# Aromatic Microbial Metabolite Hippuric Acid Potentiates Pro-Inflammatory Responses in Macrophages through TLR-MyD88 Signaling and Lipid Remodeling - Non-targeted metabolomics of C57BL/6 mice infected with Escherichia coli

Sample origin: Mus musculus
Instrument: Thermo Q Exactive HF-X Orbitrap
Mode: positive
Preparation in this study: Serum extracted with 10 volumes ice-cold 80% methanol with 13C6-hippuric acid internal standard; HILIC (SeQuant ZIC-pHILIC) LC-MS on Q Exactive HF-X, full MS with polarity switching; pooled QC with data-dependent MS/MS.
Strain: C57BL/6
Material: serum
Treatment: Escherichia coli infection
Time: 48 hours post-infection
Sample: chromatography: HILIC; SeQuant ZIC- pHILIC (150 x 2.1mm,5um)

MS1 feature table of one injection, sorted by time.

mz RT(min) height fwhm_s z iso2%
172.1337 20.52 2.2e6 6 - -
135.1020 20.55 4.8e6 15 - -
151.0970 20.61 5.8e6 15 - -
332.3318 20.61 3.9e5 34 1 -
114.0918 20.71 6.2e6 19 - -
88.0761 20.73 3.6e6 8 - -
104.0710 20.75 5.5e6 9 - -
171.1134 20.75 2.7e6 10 - -
194.0852 20.84 1.9e6 14 - -
104.0710 20.90 5.6e6 7 - -
168.1236 20.90 3.8e6 17 - -
88.0760 20.90 3.5e6 15 - -
172.1338 20.90 2.3e6 20 - -
152.1286 20.90 1.8e6 87 - -
114.0917 20.98 6.5e6 20 - -
135.1020 20.98 5.0e6 23 - -
195.1233 20.98 4.6e6 71 - -
130.1595 21.06 1.9e6 88 - -
104.0709 21.07 5.7e6 13 - -
151.0970 21.19 6.4e6 30 - -
88.0760 21.25 3.8e6 12 - -
171.1133 21.25 3.2e6 28 - -
168.1236 21.29 4.2e6 25 - -
172.1337 21.31 2.2e6 12 - -
171.1133 21.33 3.4e6 5 - -
114.0917 21.36 6.3e6 6 - -
88.0760 21.36 4.1e6 7 - -
279.1597 21.36 2.8e6 59 - -
194.0852 21.36 2.1e6 10 - -
135.1020 21.38 5.0e6 30 - -
172.1337 21.38 2.2e6 9 - -
171.1133 21.40 3.7e6 8 - -
114.0918 21.42 5.8e6 8 - -
195.1233 21.42 5.2e6 38 - -
194.0852 21.61 2.0e6 10 - -
151.0970 21.65 6.8e6 8 - -
168.1236 21.65 4.5e6 20 - -
171.1133 21.65 4.0e6 12 - -
228.2328 21.65 3.0e5 53 - -
141.1139 21.69 3.2e6 33 - -
104.0710 21.77 6.4e6 35 - -
168.1235 21.84 4.8e6 30 - -
141.1139 21.84 3.5e6 9 - -
217.1076 21.88 2.9e6 30 - -
114.0917 22.06 6.5e6 16 - -
141.1139 22.07 3.8e6 18 - -
130.1595 22.07 3.1e6 66 - -
135.1019 22.09 5.0e6 25 - -
194.0851 22.09 2.6e6 30 - -
152.1285 22.09 1.7e6 28 - -
151.0969 22.23 6.3e6 7 - -
168.1235 22.25 4.6e6 16 - -
194.0851 22.27 2.7e6 9 - -
141.1139 22.38 4.1e6 14 - -
279.1597 22.38 3.0e6 27 - -
171.1133 22.40 4.9e6 16 - -
88.0760 22.44 5.7e6 13 - -
141.1139 22.52 4.3e6 13 - -
114.0917 22.55 6.4e6 17 - -
171.1133 22.55 5.2e6 10 - -
168.1236 22.55 4.8e6 10 - -
194.0852 22.61 3.1e6 22 - -
195.1233 22.63 5.3e6 30 - -
130.1595 22.63 3.9e6 30 - -
217.1077 22.63 2.8e6 30 - -
172.1337 22.63 2.1e6 22 - -
114.0918 22.65 6.1e6 5 - -
88.0760 22.69 4.2e6 36 - -
114.0917 22.71 6.2e6 3 - -
168.1235 22.71 4.9e6 17 - -
194.0851 22.71 3.2e6 5 - -
114.0917 22.75 6.1e6 7 - -
83.0607 22.75 1.4e6 345 1 -
217.1076 22.82 3.0e6 21 - -
171.1133 22.88 5.5e6 17 - -
130.1594 22.88 4.1e6 14 - -
194.0851 22.88 3.2e6 10 - -
172.1337 22.94 2.1e6 28 - -
130.1594 23.00 4.2e6 7 - -
171.1133 23.02 5.6e6 8 - -
194.0851 23.05 3.4e6 10 - -
130.1595 23.07 4.1e6 6 - -
114.0917 23.09 6.5e6 28 - -
195.1232 23.09 5.5e6 32 - -
168.1235 23.09 4.7e6 6 - -
149.1177 23.09 1.4e6 197 - -
171.1133 23.17 5.6e6 9 - -
168.1235 23.17 4.7e6 6 - -
141.1139 23.19 4.1e6 6 - -
61.0400 23.19 1.8e6 22 - -
279.1596 23.25 3.0e6 41 - -
168.1235 23.27 5.0e6 9 - -
130.1594 23.28 4.5e6 12 - -
194.0851 23.28 3.8e6 17 - -
114.0917 23.34 6.4e6 5 - -
168.1235 23.40 4.9e6 8 - -
61.0400 23.40 2.0e6 14 - -
130.1594 23.53 5.0e6 13 - -
141.1139 23.53 4.6e6 23 - -
61.0400 23.53 1.9e6 12 - -
